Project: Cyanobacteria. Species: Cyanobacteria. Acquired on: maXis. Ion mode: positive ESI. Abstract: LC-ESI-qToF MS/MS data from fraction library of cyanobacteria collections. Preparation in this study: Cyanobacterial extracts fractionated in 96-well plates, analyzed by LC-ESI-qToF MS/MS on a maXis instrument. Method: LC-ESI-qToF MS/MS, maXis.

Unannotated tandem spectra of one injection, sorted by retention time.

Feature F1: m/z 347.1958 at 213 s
345.166 | 1000
261.101 | 264
299.121 | 248
272.131 | 241
289.095 | 241
330.013 | 238
312.195 | 228
299.243 | 218
300.136 | 208
329.169 | 208
345.239 | 208
175.861 | 201
317.170 | 201
180.086 | 195
343.228 | 195
265.121 | 188
134.072 | 185
244.738 | 185
218.921 | 182
255.096 | 182
187.122 | 178
289.185 | 178
225.146 | 175
285.177 | 175
282.800 | 172
121.106 | 168
183.117 | 168
312.245 | 168
186.097 | 165
245.183 | 165
123.041 | 162
165.815 | 162
179.083 | 162
326.069 | 162
125.072 | 158
165.056 | 158

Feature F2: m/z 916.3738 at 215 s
328.186 | 1000
609.135 | 246
329.188 | 130
610.154 | 126
330.193 | 124
530.190 | 115
529.205 | 110
611.135 | 107
166.066 | 84
156.096 | 81
797.614 | 79
147.816 | 76
500.814 | 71
682.238 | 71
326.723 | 70
815.807 | 70
231.098 | 68
331.208 | 68
156.940 | 65
402.090 | 65
469.215 | 65
530.246 | 64
667.090 | 64
337.116 | 60
684.657 | 60
433.215 | 59
799.341 | 59
274.177 | 57
759.847 | 57
324.220 | 56
412.045 | 56
581.962 | 56
771.335 | 56
812.836 | 56
625.113 | 54
882.957 | 54

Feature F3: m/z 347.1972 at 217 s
345.206 | 1000
345.160 | 912
328.179 | 684
101.059 | 675
284.882 | 631
223.106 | 623
313.169 | 614
135.079 | 596
105.070 | 588
259.140 | 517
331.192 | 517
119.086 | 509
139.078 | 509
269.945 | 500
199.149 | 474
198.208 | 465
258.179 | 465
218.085 | 456
257.115 | 456
300.894 | 456
189.052 | 447
221.082 | 447
222.086 | 447
318.249 | 447
319.017 | 447
237.104 | 439
246.166 | 439
285.191 | 439
95.087 | 430
187.078 | 430
199.122 | 430
235.177 | 430
250.860 | 430
273.141 | 430
289.917 | 430
115.057 | 421

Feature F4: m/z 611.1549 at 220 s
609.131 | 1000
529.203 | 189
530.205 | 101
469.180 | 89
329.177 | 48
328.192 | 46
531.219 | 45
226.953 | 38
225.122 | 33
181.104 | 32
453.018 | 30
609.227 | 30
470.182 | 29
119.092 | 29
477.088 | 29
317.180 | 28
558.012 | 28
237.042 | 28
523.141 | 28
381.260 | 27
607.577 | 27
135.058 | 27
232.225 | 27
336.082 | 27
211.111 | 26
444.157 | 26
488.186 | 26
245.117 | 25
257.157 | 25
360.079 | 25
579.169 | 25
199.102 | 24
217.129 | 24
219.144 | 24
369.174 | 24
607.069 | 24

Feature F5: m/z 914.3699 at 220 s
328.186 | 1000
329.189 | 234
611.128 | 149
529.200 | 137
609.133 | 122
612.120 | 55
530.203 | 48
469.178 | 43
522.372 | 32
610.127 | 30
299.187 | 29
73.043 | 28
247.103 | 28
336.998 | 27
647.078 | 26
138.065 | 25
227.001 | 25
330.191 | 25
248.184 | 25
569.372 | 23
290.119 | 22
111.880 | 22
781.033 | 22
612.225 | 21
731.830 | 21
751.965 | 21
409.150 | 20
751.791 | 20

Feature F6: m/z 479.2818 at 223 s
379.167 | 1000
477.240 | 635
212.048 | 598
406.897 | 598
318.138 | 561
461.244 | 561
371.169 | 551
239.115 | 533
359.216 | 533
396.378 | 523
472.322 | 523
249.911 | 514
351.892 | 514
441.685 | 514
442.291 | 514
240.061 | 505
273.004 | 505
340.835 | 505
307.154 | 495
384.325 | 495
325.149 | 486
173.061 | 476
293.925 | 476
153.050 | 467
340.118 | 467
353.117 | 467
340.886 | 458
431.145 | 448
109.104 | 439
372.186 | 439
421.209 | 439
297.952 | 430
372.347 | 430
418.807 | 430
219.027 | 420
248.883 | 420

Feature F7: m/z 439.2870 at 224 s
221.189 | 1000
207.175 | 382
421.256 | 207
305.214 | 156
222.191 | 144
319.227 | 127
208.173 | 124
437.296 | 99
283.201 | 96
396.461 | 90
252.131 | 88
99.047 | 87
320.213 | 87
131.079 | 85
140.081 | 85
295.186 | 85
433.918 | 85
120.089 | 84
421.316 | 84
437.245 | 82
179.138 | 81
283.079 | 81
337.163 | 81
111.115 | 79
277.180 | 79
381.092 | 79
92.115 | 77
126.975 | 77
213.084 | 77
393.131 | 77
426.089 | 77
139.077 | 76
227.064 | 76
273.119 | 76
361.118 | 76
301.114 | 74

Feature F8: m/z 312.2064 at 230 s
155.083 | 1000
159.118 | 963
237.186 | 913
203.074 | 825
98.984 | 813
273.038 | 788
214.024 | 725
261.081 | 675
287.232 | 675
155.045 | 650
271.064 | 650
310.145 | 650
157.127 | 638
242.129 | 638
295.167 | 638
297.189 | 638
168.959 | 625
215.915 | 625
225.131 | 625
227.103 | 625
232.116 | 625
273.093 | 625
271.097 | 600
129.068 | 588
169.101 | 588
175.964 | 588
191.107 | 588
263.198 | 588
264.110 | 588
152.804 | 575
226.887 | 575
254.165 | 575
123.081 | 563
165.046 | 563
188.054 | 563
269.157 | 563

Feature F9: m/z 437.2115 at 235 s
221.189 | 1000
319.226 | 368
427.813 | 253
118.087 | 249
401.778 | 241
386.029 | 229
185.119 | 225
193.079 | 225
324.062 | 225
373.177 | 209
397.013 | 209
358.162 | 205
301.008 | 202
306.994 | 202
255.117 | 190
307.099 | 190
374.837 | 190
351.170 | 186
370.253 | 186
286.072 | 182
299.115 | 182
320.226 | 182
340.398 | 182
410.886 | 182
165.090 | 178
167.073 | 178
357.165 | 178
119.079 | 174
216.984 | 174
95.088 | 170
239.054 | 170
277.222 | 170
280.871 | 170
369.086 | 170
379.855 | 170
189.169 | 166

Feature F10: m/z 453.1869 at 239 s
221.187 | 1000
335.222 | 304
222.193 | 174
355.181 | 171
195.170 | 138
419.249 | 135
437.256 | 120
219.177 | 117
151.150 | 107
179.154 | 106
335.258 | 99
328.867 | 93
396.204 | 93
227.092 | 91
368.884 | 89
374.452 | 89
175.036 | 85
193.093 | 83
203.193 | 83
374.171 | 83
378.131 | 83
427.216 | 83
123.041 | 81
255.815 | 81
336.232 | 81
438.834 | 81
139.082 | 80
235.134 | 80
123.114 | 78
264.078 | 78
358.800 | 78
237.113 | 76
254.263 | 76
376.180 | 76
111.078 | 75
133.099 | 75

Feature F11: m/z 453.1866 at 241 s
221.188 | 1000
295.116 | 304
437.254 | 293
335.218 | 230
222.194 | 184
438.258 | 182
195.176 | 157
317.212 | 140
419.247 | 139
337.157 | 129
336.223 | 114
219.138 | 111
277.102 | 107
337.237 | 95
451.086 | 92
183.037 | 89
424.674 | 83
319.225 | 81
219.935 | 77
451.216 | 77
217.134 | 76
223.197 | 76
336.386 | 76
362.331 | 76
137.093 | 74
179.107 | 73
123.088 | 72
451.141 | 72
241.071 | 70
294.094 | 70
344.148 | 70
257.112 | 69
209.071 | 67
225.045 | 67
161.092 | 66
259.060 | 66

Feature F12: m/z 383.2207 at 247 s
181.081 | 1000
305.172 | 781
313.166 | 718
265.136 | 604
341.001 | 562
270.930 | 552
255.118 | 531
380.096 | 531
151.035 | 521
229.081 | 521
324.227 | 521
299.056 | 510
337.986 | 500
338.121 | 500
362.144 | 500
105.067 | 489
256.987 | 489
283.195 | 489
295.111 | 489
334.890 | 489
361.792 | 489
173.129 | 479
191.108 | 479
294.025 | 479
341.140 | 479
381.204 | 479
325.092 | 469
340.229 | 469
340.655 | 469
380.146 | 469
221.173 | 458
247.169 | 458
251.127 | 458
304.266 | 458
305.083 | 458
131.077 | 448

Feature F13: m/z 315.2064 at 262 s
297.182 | 1000
313.182 | 917
240.985 | 646
298.186 | 613
242.126 | 338
162.972 | 321
176.149 | 308
198.059 | 267
143.085 | 250
243.139 | 246
230.134 | 242
134.090 | 225
183.011 | 225
186.050 | 225
303.142 | 225
201.017 | 221
173.095 | 217
194.890 | 213
142.122 | 208
205.121 | 208
284.922 | 208
301.172 | 208
239.098 | 204
220.928 | 200
233.115 | 200
237.183 | 200
286.271 | 200
309.307 | 196
197.015 | 192
206.117 | 192
73.002 | 188
122.065 | 188
165.054 | 183
202.093 | 183
219.134 | 183
225.755 | 183

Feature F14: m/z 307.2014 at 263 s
206.126 | 1000
207.097 | 311
226.137 | 188
207.129 | 176
247.131 | 169
133.101 | 143
173.127 | 130
205.082 | 128
131.085 | 121
305.246 | 109
194.151 | 104
305.159 | 104
238.116 | 102
289.172 | 102
209.110 | 97
165.049 | 85
153.052 | 82
155.001 | 81
203.147 | 81
291.207 | 79
240.107 | 77
123.114 | 75
253.116 | 75
151.109 | 74
155.041 | 74
197.018 | 74
242.938 | 74
297.153 | 74
175.043 | 72
238.030 | 72
249.113 | 72
105.065 | 71
147.073 | 71
231.153 | 70
273.179 | 70
117.074 | 68

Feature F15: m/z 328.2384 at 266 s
203.104 | 1000
244.140 | 750
226.113 | 411
229.083 | 399
222.080 | 357
93.073 | 345
269.105 | 339
149.077 | 333
256.263 | 328
286.173 | 321
219.026 | 316
178.095 | 298
285.134 | 298
119.016 | 292
182.107 | 292
153.052 | 286
173.131 | 286
285.191 | 280
185.969 | 274
311.007 | 274
160.025 | 268
170.964 | 268
277.147 | 268
100.042 | 256
189.089 | 256
228.124 | 256
145.845 | 250
258.105 | 244
277.184 | 244
302.934 | 244
112.072 | 238
175.030 | 238
326.183 | 238
138.995 | 232
181.107 | 232
224.069 | 232

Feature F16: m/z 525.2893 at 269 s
311.109 | 1000
197.152 | 377
329.118 | 166
328.222 | 156
179.144 | 144
312.112 | 114
243.046 | 73
151.147 | 72
198.155 | 65
329.224 | 65
195.060 | 64
507.250 | 53
330.121 | 53
199.059 | 38
123.114 | 37
82.036 | 29
446.055 | 29
139.037 | 27
177.050 | 27
245.086 | 27
291.810 | 27
311.042 | 25
503.164 | 25
95.086 | 25
157.892 | 25
313.113 | 24
194.082 | 24
315.184 | 24
469.045 | 24
110.101 | 23
121.101 | 23
196.940 | 23
272.206 | 23
96.087 | 23
180.143 | 23
259.129 | 23

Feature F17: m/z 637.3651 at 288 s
331.186 | 1000
245.114 | 357
332.192 | 217
328.222 | 207
313.173 | 143
205.082 | 138
164.080 | 122
329.228 | 106
233.117 | 78
246.118 | 78
314.181 | 78
347.147 | 72
285.142 | 66
203.107 | 63
204.111 | 61
329.141 | 61
191.828 | 58
221.108 | 58
121.027 | 52
301.153 | 51
315.191 | 50
133.062 | 48
319.734 | 47
337.174 | 47
163.081 | 47
289.114 | 47
203.037 | 46
275.077 | 46
295.161 | 46
193.074 | 45
179.072 | 44
206.086 | 44
217.125 | 44
309.262 | 44
183.033 | 42
271.878 | 42

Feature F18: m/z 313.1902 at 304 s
293.209 | 1000
288.932 | 903
281.920 | 834
105.057 | 764
234.929 | 750
248.052 | 750
280.031 | 736
311.245 | 736
133.037 | 722
216.969 | 722
235.126 | 722
271.911 | 722
280.071 | 722
224.155 | 708
230.110 | 708
231.913 | 708
238.168 | 681
217.075 | 653
231.092 | 639
208.933 | 625
248.928 | 625
169.016 | 611
180.147 | 611
251.099 | 611
276.909 | 611
292.059 | 611
239.007 | 597
311.172 | 597
232.932 | 583
256.882 | 583
269.236 | 583
311.134 | 583
311.216 | 583
177.127 | 569
188.111 | 569
268.932 | 569

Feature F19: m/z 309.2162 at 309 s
149.092 | 1000
235.131 | 562
291.190 | 257
307.193 | 201
165.051 | 173
236.134 | 143
293.210 | 134
166.094 | 124
195.100 | 124
207.103 | 124
221.115 | 121
233.189 | 113
189.128 | 98
275.199 | 92
181.053 | 89
107.089 | 86
150.095 | 86
147.115 | 84
292.200 | 81
91.049 | 76
121.063 | 70
249.149 | 65
159.101 | 61
210.111 | 59
173.134 | 58
271.071 | 58
179.106 | 57
110.036 | 56
125.094 | 55
126.953 | 55
245.127 | 55
135.081 | 54
185.050 | 53
228.151 | 53
195.131 | 52
198.076 | 51

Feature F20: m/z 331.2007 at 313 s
246.158 | 1000
165.051 | 469
313.172 | 397
205.081 | 299
287.159 | 208
207.096 | 200
245.111 | 186
188.076 | 149
314.179 | 129
217.081 | 115
235.089 | 113
204.114 | 109
211.064 | 109
145.020 | 103
229.083 | 103
153.051 | 102
109.100 | 98
285.137 | 98
121.025 | 96
159.070 | 94
103.984 | 90
315.191 | 90
151.069 | 88
206.089 | 88
278.149 | 87
251.118 | 83
329.190 | 81
165.095 | 76
166.099 | 76
248.124 | 75
177.830 | 74
291.176 | 74
329.135 | 72
171.124 | 71
164.053 | 70
166.053 | 70

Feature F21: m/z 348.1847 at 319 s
169.013 | 1000
259.216 | 855
325.170 | 855
233.118 | 843
260.163 | 795
343.191 | 771
223.206 | 735
321.153 | 735
211.154 | 687
258.176 | 663
336.889 | 663
257.080 | 650
194.193 | 639
226.846 | 626
108.865 | 614
207.087 | 614
247.097 | 602
262.083 | 602
234.149 | 590
245.169 | 590
125.087 | 578
232.210 | 578
330.144 | 578
272.036 | 566
301.132 | 566
302.891 | 566
121.007 | 554
145.097 | 554
192.966 | 554
233.191 | 554
253.059 | 554
265.775 | 554
312.191 | 554
344.010 | 554
212.194 | 542
268.189 | 542

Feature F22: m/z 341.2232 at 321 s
339.191 | 1000
323.199 | 260
121.104 | 258
324.209 | 258
307.151 | 240
301.221 | 237
131.086 | 206
211.065 | 196
77.013 | 152
266.207 | 144
323.018 | 144
229.077 | 139
146.096 | 134
161.135 | 134
193.085 | 134
298.231 | 134
123.114 | 131
175.158 | 131
149.131 | 129
299.842 | 129
112.987 | 126
180.150 | 126
184.168 | 126
263.129 | 126
172.104 | 124
189.085 | 124
276.214 | 124
223.069 | 121
264.259 | 121
281.045 | 121
311.018 | 121
319.159 | 121
339.343 | 121
185.994 | 119
279.230 | 119
297.919 | 119

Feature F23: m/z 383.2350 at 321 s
325.211 | 1000
72.991 | 674
309.204 | 674
332.894 | 628
173.017 | 605
323.198 | 605
233.106 | 570
307.153 | 558
211.066 | 546
209.048 | 535
324.213 | 523
279.190 | 500
207.102 | 488
153.088 | 477
185.121 | 477
325.168 | 477
140.049 | 465
250.217 | 465
181.054 | 454
268.267 | 454
297.177 | 454
363.134 | 454
95.085 | 418
263.096 | 418
333.134 | 418
247.087 | 407
323.121 | 407

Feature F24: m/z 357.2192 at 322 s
270.159 | 1000
229.119 | 521
311.162 | 289
149.055 | 127
271.163 | 124
230.124 | 78
269.151 | 62
287.161 | 59
190.095 | 58
176.080 | 53
150.064 | 53
189.090 | 51
193.082 | 51
355.158 | 49
229.082 | 47
159.074 | 40
312.168 | 39
216.107 | 35
355.276 | 33
203.105 | 32
117.001 | 31
233.108 | 31
261.108 | 31
339.183 | 31
285.149 | 29
299.162 | 27
272.166 | 27
289.163 | 27
255.097 | 25
270.033 | 25
337.182 | 25
157.974 | 24
281.203 | 24
304.158 | 24
149.946 | 23
269.108 | 23

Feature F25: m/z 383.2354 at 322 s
323.199 | 1000
283.198 | 469
157.105 | 430
159.079 | 406
184.111 | 391
355.152 | 367
381.199 | 367
200.143 | 359
175.004 | 352
299.163 | 352
205.880 | 344
343.187 | 344
173.121 | 336
157.042 | 328
155.108 | 320
269.134 | 320
171.113 | 305
342.200 | 305
326.212 | 297
331.210 | 297
207.099 | 289
297.135 | 289
309.202 | 289
362.148 | 289
324.194 | 274

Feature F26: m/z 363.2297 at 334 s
361.234 | 1000
285.212 | 297
360.234 | 280
234.978 | 259
194.051 | 208
226.954 | 201
302.678 | 201
303.190 | 197
327.147 | 190
328.964 | 190
293.104 | 187
207.095 | 183
161.132 | 173
313.215 | 173
261.091 | 170
339.158 | 170
159.114 | 166
311.899 | 166
361.326 | 166
246.868 | 163
288.315 | 163
287.187 | 159
315.131 | 159
141.094 | 156
237.017 | 156
361.175 | 156
301.220 | 152
342.155 | 152
275.105 | 149
292.800 | 149
355.160 | 149
272.163 | 145
321.074 | 145
166.916 | 142
232.137 | 142
233.114 | 142

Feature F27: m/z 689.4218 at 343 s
357.202 | 1000
231.097 | 520
358.207 | 281
271.132 | 245
355.153 | 203
339.190 | 198
359.219 | 177
190.094 | 148
373.158 | 141
356.165 | 136
213.122 | 123
361.167 | 123
179.064 | 115
379.187 | 109
214.120 | 104
340.197 | 91
371.737 | 91
544.325 | 91
380.204 | 89
213.052 | 88
272.124 | 88
191.098 | 86
195.030 | 86
254.012 | 86
47.912 | 83
208.065 | 80
219.100 | 80
259.132 | 80
85.015 | 78
104.981 | 78
347.188 | 78
247.090 | 75
591.110 | 71
181.016 | 70
227.067 | 70
241.083 | 70

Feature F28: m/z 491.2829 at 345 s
355.145 | 1000
331.223 | 987
379.183 | 974
373.170 | 961
311.102 | 884
407.958 | 832
297.093 | 792
471.488 | 792
394.657 | 753
158.044 | 727
257.150 | 727
144.087 | 715
446.165 | 715
235.171 | 701
341.197 | 701
223.152 | 675
253.074 | 663
436.860 | 663
450.996 | 663
157.049 | 636
237.009 | 636
273.182 | 636
316.125 | 636
480.730 | 636
243.133 | 623
335.142 | 623
419.451 | 598
163.111 | 584
171.060 | 584
269.095 | 584
378.890 | 584
148.990 | 572
261.152 | 572
288.914 | 572
294.148 | 572
358.218 | 572

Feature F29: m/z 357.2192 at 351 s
191.067 | 1000
272.172 | 310
271.127 | 293
187.036 | 292
231.098 | 290
355.279 | 179
213.122 | 167
339.193 | 159
192.071 | 139
190.095 | 115
189.084 | 111
355.174 | 110
231.135 | 105
118.973 | 89
248.127 | 88
214.119 | 86
340.198 | 85
121.025 | 81
254.166 | 78
337.175 | 73
271.164 | 70
144.962 | 63
188.032 | 63
228.102 | 62
302.138 | 60
152.189 | 59
229.138 | 59
191.111 | 57
117.063 | 56
162.101 | 55
259.896 | 55
97.991 | 54
99.048 | 54
141.987 | 54
149.125 | 53
172.127 | 52

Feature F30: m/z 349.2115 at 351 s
246.181 | 1000
331.176 | 845
167.920 | 831
164.086 | 789
237.112 | 789
219.068 | 733
105.069 | 690
181.018 | 648
159.011 | 634
273.113 | 634
199.021 | 620
278.903 | 620
157.015 | 592
120.080 | 577
256.898 | 577
310.179 | 577
183.011 | 563
137.972 | 550
169.015 | 550
233.278 | 550
270.164 | 550
139.002 | 535
325.127 | 535
123.961 | 521
148.072 | 521
187.023 | 521
191.057 | 521
212.916 | 521
239.873 | 521
167.067 | 493
347.159 | 493

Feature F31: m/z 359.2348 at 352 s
191.067 | 1000
272.175 | 900
357.204 | 562
231.135 | 537
339.195 | 327
313.175 | 321
271.130 | 274
231.098 | 243
173.093 | 186
253.154 | 186
151.037 | 164
273.176 | 164
213.125 | 156
192.114 | 147
131.045 | 138
145.094 | 138
340.206 | 132
284.198 | 125
230.130 | 124
190.097 | 122
235.122 | 121
246.125 | 121
232.097 | 119
272.139 | 118
179.065 | 115
205.120 | 110
341.202 | 107
312.165 | 103
316.232 | 101
192.071 | 100
297.864 | 95
128.077 | 94
293.725 | 91
112.936 | 86
263.181 | 86
131.087 | 85

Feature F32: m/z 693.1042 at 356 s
357.201 | 1000
359.219 | 412
358.217 | 200
379.182 | 200
691.094 | 194
383.195 | 189
355.155 | 180
380.191 | 180
281.175 | 175
612.140 | 169
232.137 | 153
363.193 | 153
228.106 | 150
356.163 | 148
183.113 | 146
357.153 | 141
551.099 | 132
225.164 | 123
356.135 | 123
611.138 | 123
191.069 | 121
233.048 | 118
390.032 | 118
189.133 | 116
223.030 | 116
261.142 | 112
339.192 | 112
382.190 | 112
565.598 | 112
423.220 | 109
117.987 | 107
247.016 | 105
301.204 | 105
335.178 | 105
155.092 | 102
245.111 | 102

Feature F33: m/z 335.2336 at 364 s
207.097 | 1000
247.127 | 142
195.096 | 122
165.052 | 117
206.127 | 109
175.111 | 96
205.118 | 85
208.100 | 81
333.204 | 77
248.140 | 68
287.140 | 52
228.073 | 51
107.088 | 49
135.074 | 49
278.220 | 48
321.163 | 48
259.199 | 47
132.993 | 46
154.120 | 46
241.178 | 46
129.058 | 45
261.174 | 45
139.124 | 44
213.073 | 44
150.920 | 43
248.946 | 43
276.233 | 42
137.059 | 41
166.063 | 41
192.082 | 41
183.065 | 40
206.100 | 40
207.140 | 40
221.075 | 40
262.199 | 40
210.021 | 39

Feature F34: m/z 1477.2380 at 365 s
751.074 | 1000
749.078 | 937
669.149 | 449
752.077 | 352
750.080 | 273
609.129 | 200
670.157 | 168
753.084 | 75
610.137 | 65
407.087 | 49
489.082 | 47
671.154 | 43
486.122 | 30
549.107 | 29
1475.174 | 24
425.100 | 22
1475.194 | 22
587.151 | 21

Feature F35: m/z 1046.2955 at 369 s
749.080 | 1000
751.075 | 721
318.157 | 628
669.145 | 464
609.128 | 426
750.082 | 403
752.083 | 372
320.153 | 340
610.133 | 243
670.149 | 238
280.177 | 214
425.096 | 195
549.101 | 170
485.109 | 156
481.216 | 145
279.170 | 134
611.144 | 128
319.158 | 122
407.084 | 116
241.158 | 106
421.199 | 105
426.094 | 103
297.191 | 102
289.015 | 100
422.200 | 97
358.196 | 96
321.158 | 94
321.195 | 92
670.388 | 89
371.169 | 86
373.173 | 86
753.073 | 86
399.207 | 83
586.893 | 83
253.150 | 77
237.137 | 76

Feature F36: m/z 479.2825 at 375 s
477.249 | 1000
342.212 | 748
461.258 | 669
341.210 | 653
327.104 | 638
461.223 | 527
381.195 | 488
222.064 | 433
249.909 | 425
163.117 | 417
295.070 | 409
463.090 | 409
463.681 | 401
351.128 | 394
144.036 | 386
267.088 | 386
126.989 | 370
231.144 | 370
241.080 | 370
340.681 | 362
353.826 | 362
374.082 | 362
221.181 | 354
237.076 | 354
279.173 | 354
335.171 | 354
395.080 | 354
213.070 | 346
310.236 | 346
352.211 | 346
463.253 | 346
477.102 | 346
187.005 | 338
235.980 | 338
338.352 | 338
367.199 | 338

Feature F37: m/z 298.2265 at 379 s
214.135 | 1000
178.157 | 628
216.132 | 475
161.131 | 455
296.175 | 410
278.215 | 292
243.170 | 254
131.087 | 241
283.200 | 234
134.106 | 224
100.072 | 219
162.132 | 219
107.082 | 189
185.099 | 189
260.199 | 171
182.149 | 166
296.234 | 166
256.100 | 161
257.243 | 158
119.084 | 156
222.068 | 156
255.206 | 151
201.912 | 148
256.135 | 146
67.952 | 141
127.076 | 141
136.103 | 141
65.067 | 136
151.105 | 136
245.082 | 136
246.121 | 136
181.088 | 131
194.883 | 131
196.948 | 131
215.140 | 131
217.135 | 131

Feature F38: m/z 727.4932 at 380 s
237.161 | 1000
317.081 | 658
505.008 | 567
361.099 | 525
371.195 | 500
288.169 | 483
398.186 | 483
640.285 | 458
562.246 | 450
281.187 | 433
371.160 | 433
416.256 | 433
221.143 | 425
145.098 | 408
365.035 | 408
479.547 | 408
609.582 | 408
212.118 | 392
313.176 | 392
359.085 | 392
508.014 | 392
595.302 | 383
684.087 | 375
341.103 | 367
369.234 | 367
647.407 | 367
681.664 | 367
215.102 | 358
152.066 | 350
437.399 | 350
296.877 | 342
324.987 | 342
407.085 | 342
236.141 | 333
239.161 | 333
239.182 | 333

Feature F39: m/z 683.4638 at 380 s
186.023 | 1000
361.965 | 1000
348.175 | 961
229.117 | 902
576.360 | 902
301.110 | 843
318.162 | 843
513.218 | 843
411.159 | 824
474.816 | 824
402.005 | 804
547.445 | 804
632.703 | 804
503.440 | 784
137.094 | 745
374.208 | 745
380.114 | 745
442.983 | 745
574.274 | 745
633.304 | 745
422.836 | 726
501.303 | 726
295.175 | 706
523.824 | 706
198.014 | 686
377.886 | 686
462.257 | 686
557.113 | 686
643.079 | 686

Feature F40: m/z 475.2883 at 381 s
341.209 | 1000
342.212 | 278
461.254 | 162
473.248 | 161
157.046 | 144
439.276 | 99
221.190 | 67
111.076 | 58
429.395 | 56
473.340 | 55
405.196 | 54
123.084 | 48
256.184 | 48
444.246 | 48
143.087 | 47
381.150 | 47
158.049 | 46
205.081 | 45
341.751 | 45
360.223 | 45
387.932 | 45
224.149 | 44
235.971 | 44
410.160 | 44
317.211 | 43
328.849 | 43
331.276 | 43
442.293 | 43
123.118 | 42
375.261 | 42
415.146 | 42
453.265 | 42
133.984 | 41
213.928 | 41
297.173 | 41
369.201 | 41
